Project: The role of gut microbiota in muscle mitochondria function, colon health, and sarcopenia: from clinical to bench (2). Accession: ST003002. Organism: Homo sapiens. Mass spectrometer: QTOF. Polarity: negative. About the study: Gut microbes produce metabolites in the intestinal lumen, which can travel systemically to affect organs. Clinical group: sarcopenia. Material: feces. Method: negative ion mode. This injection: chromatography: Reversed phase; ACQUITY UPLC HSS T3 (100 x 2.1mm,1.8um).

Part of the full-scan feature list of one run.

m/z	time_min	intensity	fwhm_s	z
201.025	8.51	6.2e2	51	-
576.300	8.51	5.4e2	3	-
102.924	8.51	4.6e2	19	-
768.861	8.51	3.6e2	26	-
241.181	8.52	8.4e2	22	-
172.884	8.52	4.9e2	37	-
515.303	8.53	2.5e2	2	-
176.837	8.54	3.2e2	11	-
218.876	8.55	6.8e2	29	-
284.931	8.55	2.6e2	8	-
216.880	8.56	9.1e2	37	-
170.887	8.56	5.7e2	20	-
198.907	8.57	4.7e2	16	-
247.892	8.59	4.7e2	16	-
212.910	8.59	3.1e2	8	-
143.991	8.61	3.7e2	10	-
221.842	8.62	4.7e2	15	-
199.902	8.62	7.2e2	28	-
279.767	8.62	2.9e2	9	-
154.946	8.65	3.4e2	4	-
295.227	8.67	5.0e2	5	-
592.194	8.67	3.4e2	4	-
160.935	8.67	4.0e2	32	-
927.541	8.67	3.9e2	2	-
114.949	8.67	3.4e2	11	-
510.234	8.68	5.5e2	4	-
534.279	8.68	4.8e2	3	-
550.244	8.68	4.3e2	3	-
255.196	8.69	5.3e2	54	-
243.790	8.74	3.6e2	9	-
533.259	8.75	4.2e2	3	-
197.190	8.76	4.8e2	34	-
204.970	8.76	3.2e2	11	-
548.207	8.77	7.0e2	4	-
480.308	8.77	5.6e2	4	-
612.259	8.77	6.8e2	4	-
323.221	8.77	5.3e2	4	-
82.954	8.77	4.2e2	9	-
213.186	8.77	2.9e2	6	-
530.299	8.78	1.0e3	4	-
279.232	8.78	4.8e2	3	-
247.892	8.82	4.0e2	7	-
500.913	8.82	3.0e2	5	-
226.978	8.84	2.9e2	3	-
102.924	8.87	2.9e2	6	-
770.861	8.87	3.9e2	82	-
465.302	8.87	3.3e2	7	-
555.170	8.89	5.6e2	7	1
540.223	8.91	8.5e2	7	-
478.230	8.91	3.3e2	7	-
198.907	8.92	3.6e2	13	-
195.932	8.92	3.1e2	3	-
243.790	8.94	3.2e2	10	-
226.978	8.94	2.7e2	4	-
143.990	8.95	3.4e2	4	-
204.970	8.95	3.3e2	5	-
101.002	8.97	5.2e2	81	-
500.912	8.98	2.7e2	7	-
119.947	8.99	3.8e2	44	-
192.958	9.00	3.1e2	5	-
141.017	9.01	1.0e3	79	-
271.227	9.05	1.0e3	4	-
247.893	9.05	3.1e2	4	-
466.293	9.06	6.5e2	7	-
500.912	9.06	3.3e2	8	-
174.967	9.06	2.4e2	3	-
269.211	9.08	6.5e2	5	-
201.802	9.11	3.4e2	14	-
143.990	9.13	2.6e2	3	-
375.288	9.14	4.5e2	2	-
243.790	9.16	2.6e2	5	-
247.892	9.18	3.1e2	4	-
199.851	9.21	2.8e2	6	-
466.293	9.23	7.4e2	5	-
269.211	9.23	3.2e2	2	-
138.019	9.25	2.8e2	5	-
143.991	9.26	3.1e2	8	-
983.990	9.26	3.0e2	16	-
333.219	9.26	1.1e3	3	-
482.251	9.26	4.6e2	14	-
435.310	9.27	5.0e2	3	-
460.267	9.27	4.8e2	3	-
457.292	9.28	7.3e2	3	-
239.067	9.30	2.6e2	6	-
114.948	9.31	4.3e2	41	-
285.242	9.32	7.4e2	3	-
197.906	9.34	7.8e2	18	-
626.274	9.34	7.7e2	5	-
174.966	9.34	3.1e2	3	-
571.334	9.36	1.1e3	4	-
544.314	9.36	5.3e2	5	-
465.303	9.36	3.1e2	20	-
269.212	9.37	3.6e2	24	-
562.222	9.39	7.5e2	4	1
545.319	9.39	3.7e2	3	-
547.274	9.40	3.9e2	3	-
194.989	9.41	2.9e2	10	-
201.025	9.45	3.8e2	14	-
160.936	9.46	4.1e2	27	-
143.991	9.48	3.2e2	6	-
